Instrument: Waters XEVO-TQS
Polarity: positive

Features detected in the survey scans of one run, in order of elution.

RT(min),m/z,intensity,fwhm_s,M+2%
2.40,150.721,3.8e6,31,-
2.40,133.750,3.5e6,53,-
2.40,150.849,3.2e6,22,-
2.40,236.339,3.2e6,29,-
2.40,98.142,3.1e6,37,-
2.40,150.913,3.1e6,18,-
2.40,133.878,2.5e6,10,-
2.40,176.913,2.4e6,22,-
2.40,181.844,2.4e6,18,-
2.43,130.227,5.2e6,10,-
2.43,130.099,5.0e6,16,-
2.43,111.399,4.2e6,14,-
2.43,129.971,3.8e6,27,-
2.43,145.725,3.3e6,37,-
2.43,111.847,3.3e6,22,-
2.43,111.783,2.7e6,20,-
2.46,129.843,4.2e6,14,-
2.46,129.907,3.8e6,27,-
2.46,129.715,3.7e6,10,-
2.46,223.788,3.7e6,24,-
2.46,233.714,3.7e6,100,-
2.46,171.405,3.6e6,224,-
2.46,130.035,3.4e6,27,-
2.46,223.212,2.9e6,8,-
2.46,150.785,2.7e6,18,-
2.46,150.977,2.7e6,22,-
2.46,130.420,2.7e6,14,-
2.46,233.457,2.5e6,14,-
2.50,111.015,4.6e6,22,-
2.50,295.634,3.2e6,12,-
2.50,233.585,3.1e6,41,-
2.50,280.395,3.1e6,41,-
2.50,151.809,2.6e6,8,-
2.50,235.378,2.5e6,29,-
2.50,129.267,2.5e6,37,-
2.53,84.885,6.5e6,8,-
2.53,222.251,4.9e6,55,-
2.53,151.169,4.0e6,18,-
2.53,110.631,3.9e6,18,-
2.53,141.883,3.1e6,20,-
2.53,179.218,3.0e6,10,-
2.53,161.159,2.9e6,33,-
2.53,129.651,2.7e6,22,-
2.53,296.083,2.6e6,14,-
2.53,170.637,2.6e6,18,-
2.53,128.370,2.5e6,10,-
2.53,233.521,2.4e6,51,-
2.53,139.065,2.0e6,16,-
2.57,87.191,6.2e6,31,-
2.57,163.016,4.2e6,18,-
2.57,163.272,3.2e6,16,-
2.57,101.344,2.8e6,27,-
2.57,163.080,2.8e6,18,-
2.57,176.785,2.6e6,16,-
2.57,138.937,2.6e6,10,-
2.57,162.824,2.6e6,12,-
2.57,295.955,2.5e6,16,-
2.57,178.834,2.4e6,22,-
2.57,194.715,2.2e6,22,-
2.60,130.996,2.2e7,10,-
2.60,131.124,2.1e7,14,-
2.60,131.060,1.9e7,10,-
2.60,131.188,1.9e7,14,-
2.60,171.149,4.6e6,112,-
2.60,145.918,3.3e6,63,-
2.60,223.660,3.0e6,47,-
2.60,117.739,2.7e6,49,-
2.60,147.903,2.4e6,14,-
2.63,130.868,2.3e7,10,-
2.63,130.740,2.2e7,8,-
2.63,130.804,2.1e7,22,-
2.63,130.932,2.1e7,10,-
2.63,130.676,1.5e7,24,-
2.63,131.252,1.5e7,14,-
2.63,130.612,1.4e7,12,-
2.63,68.938,4.9e6,29,-
2.63,130.163,4.5e6,24,-
2.63,171.469,3.0e6,22,-
2.67,222.956,3.1e6,43,-
2.67,195.356,2.9e6,90,-
2.67,150.400,2.7e6,92,-
2.67,178.578,2.7e6,33,-
2.67,133.878,2.6e6,49,-
2.67,239.413,2.3e6,29,-
2.70,125.809,4.8e6,27,-
2.70,126.001,4.6e6,27,-
2.70,235.571,4.0e6,112,-
2.70,194.395,3.3e6,110,-
2.70,194.843,2.9e6,29,-
2.70,234.802,2.9e6,20,-
2.74,113.064,6.9e6,37,-
2.74,113.192,6.7e6,27,-
2.74,125.745,6.1e6,43,-
2.74,113.128,6.0e6,31,-
2.74,112.872,4.3e6,14,-
2.74,194.971,2.7e6,31,-
2.74,220.714,2.5e6,20,-
2.77,134.070,3.3e6,71,-
2.77,145.853,3.2e6,59,-
2.77,292.881,3.0e6,22,-
